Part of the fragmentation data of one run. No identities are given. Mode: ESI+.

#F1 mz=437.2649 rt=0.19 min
peak_mz  int
59.064  6118
116.968  698
195.036  3906
256.965  10000
272.910  2310
316.987  2297
332.927  2355
355.077  1216
358.979  5298
376.997  1252
377.058  2089
437.270  5396

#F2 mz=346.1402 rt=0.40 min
peak_mz  int
70.069  492
97.081  523
100.960  400
112.099  1771
143.001  516
154.018  576
157.005  623
165.965  641
171.018  980
199.014  656
200.971  1035
212.024  1422
229.995  554
243.005  880
247.955  418
258.030  2764
262.924  646
263.929  539
263.987  539
264.024  431
264.097  1456
286.128  898
302.021  10000
302.045  453
346.144  1799

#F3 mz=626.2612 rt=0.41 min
peak_mz  int
112.899  547
156.047  491
200.068  463
250.023  414
265.998  1068
268.836  322
269.131  484
279.999  439
282.015  330
287.134  444
298.032  339
326.980  355
341.137  363
347.943  611
363.965  375
386.145  386
428.167  542
432.070  545
460.164  421
461.995  282
462.031  916
462.129  282
506.964  443
544.080  458
566.227  468
567.179  1560
609.226  809
626.262  10000

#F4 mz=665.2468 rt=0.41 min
peak_mz  int
112.896  2769
136.939  4327
138.938  2947
218.946  3265
222.987  4173
234.919  2705
289.049  4002
300.943  2808
302.941  3951
312.868  4684
315.108  4701
316.916  3927
371.065  10000
371.087  2833
386.955  4051
387.093  3348
469.019  5098
469.045  3504
484.885  2592
501.036  2635
511.186  3991
564.919  4893
566.758  8406
566.922  4902
566.980  2801
567.020  5205
567.143  4803
665.255  4769

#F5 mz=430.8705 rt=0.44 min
peak_mz  int
136.940  10000
234.917  9883
332.894  6084
430.871  690

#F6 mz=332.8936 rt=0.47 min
peak_mz  int
136.940  10000
234.917  5654
332.894  1223

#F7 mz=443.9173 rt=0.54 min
peak_mz  int
323.947  693
346.031  239
383.969  2515
443.912  10000

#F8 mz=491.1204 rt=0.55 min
peak_mz  int
244.088  455
324.978  1575
368.989  3076
392.906  3318
393.121  2886
409.160  1766
430.899  1813
430.929  4834
431.016  5439
472.971  1266
473.112  4434
491.117  10000

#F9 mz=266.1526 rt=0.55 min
peak_mz  int
80.049  134
81.035  135
91.057  428
119.049  490
135.080  1304
138.074  527
160.123  189
163.017  859
188.136  820
224.140  895
231.137  682
248.174  236
249.156  3069
266.151  10000

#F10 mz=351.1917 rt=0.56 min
peak_mz  int
59.066  219
107.086  107
127.084  117
135.106  120
147.115  439
171.115  135
173.135  204
189.134  142
197.124  327
213.124  302
225.119  388
249.120  327
255.199  165
269.182  164
273.116  342
275.150  343
287.198  526
288.204  175
290.179  484
291.194  265
291.213  265
315.230  1744
316.195  92
316.209  276
333.147  1132
333.206  553
333.242  1038
351.192  10000

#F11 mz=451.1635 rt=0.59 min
peak_mz  int
175.015  1182
275.058  1111
306.871  783
331.127  1626
331.148  2847
371.022  430
377.084  1085
377.101  434
390.957  1326
390.972  2651
395.110  5552
433.143  698
433.159  1395
433.186  1395
451.163  10000

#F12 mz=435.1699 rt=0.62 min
peak_mz  int
59.064  254
83.051  244
117.011  1002
135.021  366
147.021  809
159.022  261
165.031  2117
183.041  3103
198.992  228
229.002  5513
361.096  236
376.259  1997
379.109  983
417.157  369
435.169  10000

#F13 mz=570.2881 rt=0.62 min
peak_mz  int
116.969  1334
195.036  10000
570.288  6279

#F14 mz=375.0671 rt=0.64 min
peak_mz  int
149.060  1876
209.133  1481
232.996  1563
293.000  876
302.188  890
311.008  2709
314.983  10000
315.004  1818
340.222  2834

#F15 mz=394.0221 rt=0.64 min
peak_mz  int
209.130  494
275.176  642
292.203  891
293.187  835
302.187  1404
376.259  10000
377.263  4187

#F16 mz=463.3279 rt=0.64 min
peak_mz  int
88.078  616
195.037  1477
376.260  9263
384.971  531
405.165  544
430.081  701
463.325  10000

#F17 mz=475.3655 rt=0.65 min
peak_mz  int
59.065  404
100.114  766
119.087  307
293.183  320
298.184  299
355.155  312
376.258  7041
377.276  282
414.213  401
415.180  1026
415.208  2028
416.209  499
475.362  10000

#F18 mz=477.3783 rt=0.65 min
peak_mz  int
102.093  328
102.129  3799
292.206  245
299.207  248
301.218  1210
331.049  348
376.258  4402
376.284  650
377.264  743
378.265  558
459.220  308
459.349  615
475.846  522
477.374  10000

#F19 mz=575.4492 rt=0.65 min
peak_mz  int
142.159  3643
200.139  146
200.201  3484
376.262  2377
474.111  449
497.138  230
502.134  462
515.164  312
558.204  406
575.453  10000

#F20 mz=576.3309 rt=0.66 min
peak_mz  int
104.110  509
124.998  119
142.160  295
143.160  170
184.072  2345
195.037  99
348.021  177
356.155  179
382.268  1122
396.177  495
475.134  155
503.133  213
540.332  220
558.316  2435
559.201  168
576.329  10000

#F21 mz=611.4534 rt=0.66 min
peak_mz  int
195.036  690
219.174  3337
376.257  7471
417.177  332
551.196  605
611.450  10000

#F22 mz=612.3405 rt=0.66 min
peak_mz  int
195.036  4016
237.083  10000
376.259  440
377.257  514
612.333  1844

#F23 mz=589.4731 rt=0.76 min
peak_mz  int
156.175  4797
195.035  1064
201.044  1023
214.125  601
214.158  1510
214.216  3198
376.261  2935
394.207  696
395.072  2131
395.196  717
409.173  324
469.198  260
469.265  434
469.298  347
488.123  620
511.135  363
511.198  272
516.164  364
525.233  276
529.208  830
529.243  853
530.297  369
571.144  767
571.208  287
571.232  287
571.357  1174
571.385  862
589.466  10000

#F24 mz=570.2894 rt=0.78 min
peak_mz  int
116.969  1112
195.036  10000
570.287  8325

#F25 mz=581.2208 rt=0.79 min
peak_mz  int
116.968  1066
195.036  10000
581.221  5151

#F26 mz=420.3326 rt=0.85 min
peak_mz  int
89.063  987
107.090  778
121.104  632
125.098  731
133.089  1228
135.118  3713
149.136  559
151.096  2605
177.111  727
191.180  6050
195.123  10000
209.187  709
253.214  780
325.031  825
338.205  481
385.272  770
385.291  513
420.332  8809

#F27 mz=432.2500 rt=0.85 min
peak_mz  int
116.967  660
119.087  1083
175.012  1414
177.023  812
195.034  3015
196.041  1252
221.136  454
237.084  1646
238.089  1750
331.130  5161
387.193  10000
387.214  601
390.972  2998
391.163  4636
415.182  1245
415.206  933
432.248  5825

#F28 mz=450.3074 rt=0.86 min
peak_mz  int
59.066  1870
195.034  493
409.174  10000
450.303  3748

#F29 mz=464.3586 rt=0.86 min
peak_mz  int
135.116  807
165.029  868
191.178  422
195.034  426
195.125  438
226.217  545
239.149  800
297.128  1019
353.188  1689
391.145  1158
447.207  10000
464.360  1714

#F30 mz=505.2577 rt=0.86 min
peak_mz  int
59.063  584
59.071  533
195.034  1077
393.103  306
447.207  2445
505.261  10000

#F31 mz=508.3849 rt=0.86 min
peak_mz  int
59.063  666
135.118  3188
151.095  1065
191.179  2396
195.036  3025
195.122  1989
226.210  869
226.219  1954
239.149  1946
283.173  2812
314.147  1024
341.275  533
393.082  2290
395.107  2296
396.101  1725
449.141  1224
449.155  4897
451.163  2454
452.167  6626
452.207  1842
491.312  640
491.371  1920
508.386  10000

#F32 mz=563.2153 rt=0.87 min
peak_mz  int
116.967  983
116.981  459
134.978  493
195.035  10000
369.043  734
371.055  1063
563.212  2676

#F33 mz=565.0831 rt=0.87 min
peak_mz  int
195.036  2344
329.008  1208
353.047  556
371.053  10000
565.084  990

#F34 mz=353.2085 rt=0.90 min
peak_mz  int
59.067  315
127.085  615
146.876  1157
148.120  332
148.888  749
186.134  745
195.036  1143
232.983  3020
250.992  1621
282.238  1031
293.003  5474
300.241  1064
311.137  481
318.249  591
353.208  10000

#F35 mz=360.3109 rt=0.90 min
peak_mz  int
105.035  2502
163.075  10000
343.148  794
360.311  1428

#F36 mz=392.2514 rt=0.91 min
peak_mz  int
57.075  361
116.971  1223
150.028  213
195.037  1214
207.111  983
224.139  781
263.150  282
290.192  444
307.240  305
308.196  5244
374.245  3472
392.255  10000

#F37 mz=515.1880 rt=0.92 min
peak_mz  int
409.173  3315
473.147  4543
515.194  10000

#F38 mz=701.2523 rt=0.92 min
peak_mz  int
116.968  435
195.036  4724
451.168  741
645.192  1333
701.255  10000

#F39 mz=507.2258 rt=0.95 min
peak_mz  int
165.031  415
175.016  944
195.035  2244
331.132  1515
384.962  800
387.193  1204
395.107  2568
433.150  1344
446.951  754
451.165  10000

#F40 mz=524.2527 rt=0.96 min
peak_mz  int
331.130  1251
377.092  629
387.193  912
395.102  1659
433.155  892
451.164  10000
507.226  595
524.253  945

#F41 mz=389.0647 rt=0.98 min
peak_mz  int
116.968  3286
134.978  448
195.036  10000
371.054  1509
389.064  633

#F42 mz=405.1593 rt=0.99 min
peak_mz  int
116.967  579
149.033  612
175.016  2428
195.035  2603
227.050  453
257.046  429
293.034  3821
293.060  573
345.146  497
349.098  10000
405.162  6060

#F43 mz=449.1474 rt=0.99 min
peak_mz  int
163.016  522
255.006  1087
337.023  5342
393.085  10000
449.146  6113

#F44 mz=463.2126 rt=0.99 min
peak_mz  int
59.061  572
59.066  1766
59.072  505
406.167  612
446.120  214
463.213  10000

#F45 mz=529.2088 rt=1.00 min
peak_mz  int
409.174  1765
473.147  10000
529.212  5293

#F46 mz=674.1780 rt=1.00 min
peak_mz  int
441.990  2686
498.165  2159
511.155  417
526.188  952
555.153  869
559.143  6914
560.140  1746
571.184  441
572.187  662
614.162  9429
615.204  2744
618.017  1146
636.003  930
674.187  10000

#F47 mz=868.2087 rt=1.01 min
peak_mz  int
559.149  519
570.175  1169
614.162  10000
674.165  463
674.188  630
808.191  6836
868.214  9580

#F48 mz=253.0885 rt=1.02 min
peak_mz  int
59.063  4558
116.968  7944
134.977  657
195.035  10000
253.090  1202

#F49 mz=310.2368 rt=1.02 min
peak_mz  int
101.068  810
139.056  792
155.117  557
195.031  375
293.194  767
310.235  10000

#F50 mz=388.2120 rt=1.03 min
peak_mz  int
116.967  676
163.078  580
175.016  1241
194.044  581
231.077  713
259.076  1007
315.134  5396
370.039  1203
371.197  10000
388.213  7349

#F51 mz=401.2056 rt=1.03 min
peak_mz  int
59.064  10000
59.085  1442
289.063  1241
341.103  674

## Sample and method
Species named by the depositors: Homo sapiens/Rattus norvegicus
Study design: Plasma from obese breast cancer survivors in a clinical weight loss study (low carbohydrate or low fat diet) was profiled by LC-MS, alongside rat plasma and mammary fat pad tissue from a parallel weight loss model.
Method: QTOF positive mode
Data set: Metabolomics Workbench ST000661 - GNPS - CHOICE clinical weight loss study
